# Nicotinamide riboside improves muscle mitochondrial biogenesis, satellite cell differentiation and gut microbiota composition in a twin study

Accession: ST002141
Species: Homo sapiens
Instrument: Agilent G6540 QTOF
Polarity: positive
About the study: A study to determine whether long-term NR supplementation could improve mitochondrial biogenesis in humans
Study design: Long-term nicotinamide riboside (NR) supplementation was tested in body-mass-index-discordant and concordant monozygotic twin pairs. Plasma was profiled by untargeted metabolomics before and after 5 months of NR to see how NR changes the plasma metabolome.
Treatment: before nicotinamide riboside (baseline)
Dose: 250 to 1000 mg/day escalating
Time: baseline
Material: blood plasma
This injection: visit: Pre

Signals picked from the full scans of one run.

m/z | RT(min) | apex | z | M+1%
382.379 | 5.04 | 1.1e3 | 1 | 37
538.986 | 5.04 | 1.0e3 | - | -
470.996 | 5.04 | 8.0e2 | - | -
215.138 | 5.04 | 7.2e2 | - | -
840.986 | 5.04 | 4.1e2 | - | -
512.414 | 5.05 | 1.4e3 | 1 | 38
348.974 | 5.05 | 1.1e3 | - | -
234.981 | 5.05 | 8.9e2 | - | -
728.994 | 5.05 | 3.8e2 | - | -
270.958 | 5.06 | 8.5e2 | - | -
326.990 | 5.06 | 5.8e2 | - | -
174.124 | 5.06 | 5.6e2 | - | -
251.185 | 5.06 | 5.4e2 | - | -
316.320 | 5.06 | 5.0e2 | - | -
659.506 | 5.06 | 4.5e2 | - | -
469.390 | 5.06 | 4.3e2 | - | -
145.076 | 5.06 | 4.2e2 | - | -
312.324 | 5.06 | 3.8e2 | - | -
294.938 | 5.07 | 1.0e3 | - | -
226.159 | 5.07 | 1.0e3 | - | -
556.439 | 5.07 | 9.2e2 | - | -
158.068 | 5.07 | 8.3e2 | - | -
125.032 | 5.07 | 5.1e2 | - | -
333.298 | 5.07 | 4.7e2 | - | -
171.149 | 5.07 | 4.4e2 | - | -
338.341 | 5.08 | 1.9e3 | - | -
288.289 | 5.08 | 1.2e3 | - | -
364.341 | 5.08 | 9.8e2 | - | -
212.145 | 5.08 | 8.3e2 | - | -
628.498 | 5.08 | 6.5e2 | - | -
244.190 | 5.08 | 4.8e2 | - | -
89.060 | 5.08 | 4.4e2 | - | -
435.319 | 5.08 | 4.2e2 | - | -
59.060 | 5.08 | 4.1e2 | - | -
218.920 | 5.08 | 3.8e2 | - | -
241.155 | 5.09 | 2.1e3 | 1 | 24
180.049 | 5.09 | 1.6e3 | - | -
391.282 | 5.09 | 9.3e2 | - | -
298.023 | 5.10 | 1.2e3 | - | -
216.922 | 5.10 | 1.1e3 | - | -
142.096 | 5.10 | 7.7e2 | - | -
109.076 | 5.10 | 5.1e2 | - | -
501.985 | 5.10 | 4.6e2 | - | -
55.054 | 5.11 | 1.6e3 | - | -
132.102 | 5.11 | 1.4e3 | - | -
266.173 | 5.11 | 4.3e2 | - | -
366.009 | 5.11 | 3.9e2 | - | -
140.068 | 5.12 | 1.6e3 | - | -
103.039 | 5.12 | 9.2e2 | - | -
334.138 | 5.12 | 5.0e2 | - | -
60.080 | 5.13 | 1.1e3 | - | -
125.021 | 5.13 | 7.7e2 | - | -
663.446 | 5.13 | 6.6e2 | 1 | 54
599.233 | 5.13 | 4.4e2 | - | -
200.069 | 5.14 | 1.1e3 | - | -
217.992 | 5.14 | 1.0e3 | - | -
501.196 | 5.14 | 5.3e2 | - | -
384.346 | 5.14 | 4.9e2 | - | -
363.309 | 5.14 | 3.8e2 | - | -
430.158 | 5.15 | 2.1e3 | - | -
359.123 | 5.15 | 1.5e3 | - | -
154.026 | 5.15 | 1.4e3 | - | -
386.122 | 5.15 | 6.8e2 | - | -
217.103 | 5.15 | 6.5e2 | - | -
155.080 | 5.15 | 4.1e2 | - | -
157.133 | 5.16 | 4.5e2 | - | -
644.492 | 5.16 | 4.5e2 | - | -
168.064 | 5.17 | 1.3e3 | - | -
199.130 | 5.17 | 6.1e2 | - | -
142.097 | 5.17 | 6.1e2 | - | -
381.339 | 5.17 | 4.9e2 | - | -
190.119 | 5.18 | 1.2e3 | - | -
584.471 | 5.18 | 7.5e2 | - | -
308.293 | 5.18 | 6.5e2 | - | -
136.043 | 5.18 | 6.2e2 | - | -
497.421 | 5.18 | 5.0e2 | - | -
153.102 | 5.18 | 3.7e2 | - | -
227.174 | 5.19 | 8.3e2 | - | -
251.182 | 5.19 | 6.2e2 | - | -
707.489 | 5.19 | 5.8e2 | - | -
256.175 | 5.20 | 5.1e2 | - | -
435.320 | 5.21 | 5.4e2 | - | -
428.380 | 5.21 | 4.1e2 | - | -
125.033 | 5.21 | 3.9e2 | - | -
350.325 | 5.23 | 1.2e3 | - | -
228.195 | 5.23 | 8.3e2 | - | -
275.159 | 5.23 | 4.3e2 | - | -
179.126 | 5.23 | 3.9e2 | - | -
205.068 | 5.24 | 1.2e3 | - | -
380.336 | 5.24 | 1.0e3 | - | -
195.184 | 5.24 | 6.4e2 | - | -
266.222 | 5.24 | 5.4e2 | - | -
145.097 | 5.24 | 4.9e2 | - | -
172.107 | 5.24 | 4.3e2 | - | -
173.079 | 5.25 | 1.2e3 | - | -
685.430 | 5.25 | 7.4e2 | - | -
559.514 | 5.25 | 4.5e2 | - | -
245.159 | 5.26 | 1.1e3 | - | -
281.197 | 5.26 | 5.8e2 | - | -
208.134 | 5.26 | 5.8e2 | - | -
